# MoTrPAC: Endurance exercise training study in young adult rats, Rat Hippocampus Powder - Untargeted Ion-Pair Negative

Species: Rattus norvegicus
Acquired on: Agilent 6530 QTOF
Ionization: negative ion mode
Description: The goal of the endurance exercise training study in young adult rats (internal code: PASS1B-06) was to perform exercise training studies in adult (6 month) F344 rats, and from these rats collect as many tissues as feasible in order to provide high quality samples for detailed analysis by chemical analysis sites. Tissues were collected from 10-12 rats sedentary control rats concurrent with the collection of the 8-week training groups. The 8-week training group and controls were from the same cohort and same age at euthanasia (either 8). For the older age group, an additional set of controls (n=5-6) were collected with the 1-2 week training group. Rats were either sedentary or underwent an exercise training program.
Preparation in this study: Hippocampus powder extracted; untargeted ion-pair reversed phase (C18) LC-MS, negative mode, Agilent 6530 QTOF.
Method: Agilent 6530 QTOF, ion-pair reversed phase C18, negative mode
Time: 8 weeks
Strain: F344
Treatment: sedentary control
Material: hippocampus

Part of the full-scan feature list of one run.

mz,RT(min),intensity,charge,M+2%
493.026,7.85,1.1e4,1,-
605.040,7.85,4.9e3,1,-
647.065,7.87,1.1e5,1,7
323.029,7.87,1.5e4,1,-
449.058,7.87,6.2e3,1,-
929.076,7.87,5.3e3,1,-
669.046,7.89,1.9e4,1,-
993.082,7.89,1.2e4,1,13
971.100,7.89,1.1e4,1,18
1015.063,7.89,9.6e3,1,17
408.006,7.89,8.0e3,1,-
345.011,7.89,5.3e3,-,-
982.991,7.92,9.5e3,1,-
671.045,7.97,2.3e4,1,-
1132.129,8.07,1.4e4,-,-
1118.118,8.07,6.7e3,1,12
832.067,8.08,1.0e4,1,11
146.966,8.10,1.0e4,-,-
61.989,8.38,4.4e3,-,-
1169.121,8.48,5.9e3,-,-
1079.136,8.50,5.2e3,-,-
1064.168,8.52,1.7e4,-,-
444.029,8.52,6.3e3,-,-
693.120,8.53,1.8e6,1,6
1040.184,8.53,7.4e5,1,13
346.056,8.53,2.0e5,1,3
565.167,8.53,2.7e4,1,6
445.981,8.53,2.2e4,1,7
708.138,8.53,1.2e4,-,-
1062.666,8.53,8.7e3,1,-
59.959,8.53,7.5e3,-,-
1055.200,8.53,6.7e3,-,-
587.149,8.53,4.4e3,1,-
1062.164,8.57,1.5e5,1,-
715.101,8.57,9.0e4,1,7
428.059,8.58,2.4e4,-,-
409.052,8.58,8.7e3,1,-
737.083,8.58,8.1e3,1,11
1073.155,8.58,6.4e3,2,-
791.088,8.58,5.8e3,-,-
1084.145,8.60,4.0e4,1,13
431.034,8.60,1.9e4,1,-
1078.135,8.60,1.1e4,-,-
606.086,8.60,4.4e3,-,-
1096.102,8.60,4.4e3,1,-
510.062,8.62,6.0e3,-,-
546.064,8.62,5.9e3,1,-
1100.116,8.62,5.3e3,-,-
813.073,8.62,5.3e3,1,-
1169.122,8.63,6.6e3,1,17
450.041,8.63,5.1e3,-,-
800.078,8.65,1.0e4,1,10
146.966,8.67,9.0e3,-,-
655.108,8.98,1.8e4,1,13
980.186,8.98,8.7e3,1,23
940.197,8.98,7.5e3,1,19
633.127,9.00,8.1e4,1,12
958.208,9.00,1.4e4,1,22
711.070,9.00,6.6e3,1,-
611.146,9.05,1.3e6,1,14
652.172,9.07,4.9e3,1,20
554.123,9.10,6.8e3,1,17
649.095,9.13,5.6e3,-,-
146.966,9.17,5.8e3,-,-
844.162,9.20,8.2e3,1,-
822.181,9.22,2.0e4,1,-
536.070,9.22,6.9e3,1,-
1033.217,9.22,5.8e3,1,-
632.101,9.23,6.6e3,-,-
1055.199,9.23,6.5e3,1,-
654.082,9.25,5.6e3,-,-
865.118,9.25,4.8e3,-,-
846.158,9.28,1.2e4,1,-
824.178,9.28,6.9e3,1,-
1057.195,9.28,5.8e3,1,-
1079.175,9.28,4.9e3,1,-
613.140,9.30,1.3e5,1,6
837.087,9.30,1.0e4,1,-
698.117,9.30,9.5e3,1,-
635.123,9.30,7.9e3,1,-
815.106,9.30,7.1e3,1,-
604.070,9.32,9.9e4,1,-
626.051,9.32,1.2e4,1,-
599.194,9.32,7.6e3,1,11
798.065,9.32,5.6e3,1,-
689.046,9.32,5.0e3,-,-
587.030,9.33,2.2e4,1,6
1192.105,9.33,1.1e4,1,-
1179.195,9.33,5.5e3,1,17
565.048,9.35,2.3e5,1,5
1170.124,9.35,2.0e4,1,-
1153.084,9.35,1.3e4,1,18
1175.065,9.35,4.7e3,1,18
1172.128,9.37,5.8e4,1,13
1131.101,9.37,2.8e4,1,14
1194.110,9.37,1.9e4,1,13
330.044,9.37,4.4e3,-,-
784.060,9.38,9.2e3,1,12
801.099,9.38,5.7e3,1,-
705.998,9.38,5.4e3,1,-
606.075,9.40,5.1e5,1,5
762.077,9.40,1.5e4,1,-
980.017,9.42,3.5e5,1,4
1095.043,9.42,1.1e5,1,7
982.991,9.42,6.1e4,1,-
174.041,9.42,5.0e4,-,-
803.103,9.42,3.4e4,1,10
628.056,9.42,2.2e4,1,7
825.086,9.42,1.6e4,1,9
535.037,9.43,5.5e3,1,-
1022.115,9.47,4.9e3,1,-
302.100,9.48,5.5e3,-,-
562.084,9.52,9.5e3,1,7
371.071,9.53,8.3e4,1,4
568.101,9.53,4.6e4,1,8
787.113,9.53,2.1e4,1,9
590.082,9.53,1.8e4,1,7
765.130,9.53,1.7e4,1,10
393.053,9.53,1.3e4,1,-
785.104,9.53,1.2e4,1,-
1006.123,9.53,9.9e3,1,9
809.094,9.53,9.3e3,1,10
584.068,9.53,7.4e3,1,9
781.098,9.53,7.0e3,1,-
984.142,9.53,5.7e3,1,-
588.075,9.55,2.5e4,1,-
807.086,9.55,5.4e3,1,-
755.096,9.61,6.7e3,1,-
777.076,9.61,5.4e3,1,-
982.991,9.63,2.1e4,1,6
643.042,9.63,7.5e3,-,-
1161.100,9.63,6.5e3,1,15
558.065,9.65,1.3e5,1,5
1117.136,9.65,1.1e4,1,17
1139.117,9.65,1.1e4,1,15
580.047,9.65,1.0e4,1,-
788.069,9.65,6.7e3,1,17
382.101,9.65,5.6e3,1,-
665.068,9.66,1.1e4,1,13
525.020,9.66,6.2e3,1,-
1001.089,9.68,1.4e4,1,14
1023.070,9.68,9.9e3,1,11
1045.052,9.68,4.4e3,1,-
442.018,9.70,1.8e4,1,7
907.023,9.70,5.9e3,1,15
885.042,9.71,9.6e3,1,11
846.021,9.71,5.4e3,1,-
402.996,9.71,5.1e3,-,-
742.068,9.80,5.6e4,1,7
840.036,9.80,1.9e4,1,10
620.020,9.80,7.1e3,1,7
764.053,9.80,5.6e3,1,-
862.018,9.80,5.3e3,1,-
96.961,9.80,4.8e3,-,-
784.067,9.83,1.6e4,1,14
762.085,9.83,1.5e4,1,-
194.928,9.83,5.5e3,-,-
664.118,9.85,4.9e5,1,7
686.099,9.85,2.5e4,1,7
1124.062,9.85,6.7e3,1,-
1026.095,9.86,2.0e4,1,14
1082.063,9.86,8.1e3,1,-
1048.077,9.86,5.5e3,1,-
1006.117,9.86,5.3e3,-,-
1193.970,9.91,9.0e3,-,-
771.988,9.91,7.0e3,-,-
640.030,10.00,6.8e3,1,-
191.020,10.03,9.5e3,-,-
662.157,10.08,6.2e3,1,-
678.985,10.20,5.2e3,1,-
700.966,10.20,4.4e3,-,-
740.188,10.23,1.1e4,1,21
762.169,10.26,4.5e3,1,-
422.088,10.30,4.9e3,-,-
146.966,10.33,7.7e3,-,-
61.989,10.35,5.9e3,-,-
683.166,10.36,5.9e3,1,29
695.103,10.38,5.1e3,1,-
645.124,10.40,9.2e3,1,12
615.141,10.40,7.7e3,1,-
1021.174,10.40,5.9e3,1,19
289.068,10.40,5.2e3,-,-
388.061,10.40,4.9e3,-,-
593.158,10.40,4.8e3,1,-
629.156,10.41,2.7e5,1,7
607.174,10.41,2.3e5,1,7
303.084,10.41,2.3e5,1,3
955.228,10.41,8.7e4,1,14
651.138,10.41,5.9e4,1,11
977.210,10.41,5.0e4,1,15
285.073,10.41,3.9e4,1,-
325.065,10.41,1.7e4,1,-
999.192,10.41,1.6e4,1,19
673.120,10.41,1.5e4,1,16
971.196,10.41,7.8e3,1,18
993.178,10.41,5.8e3,1,-
667.105,10.41,4.6e3,1,-
788.139,10.48,1.6e4,1,-
766.158,10.48,5.7e3,1,-
1114.211,10.48,4.6e3,1,-
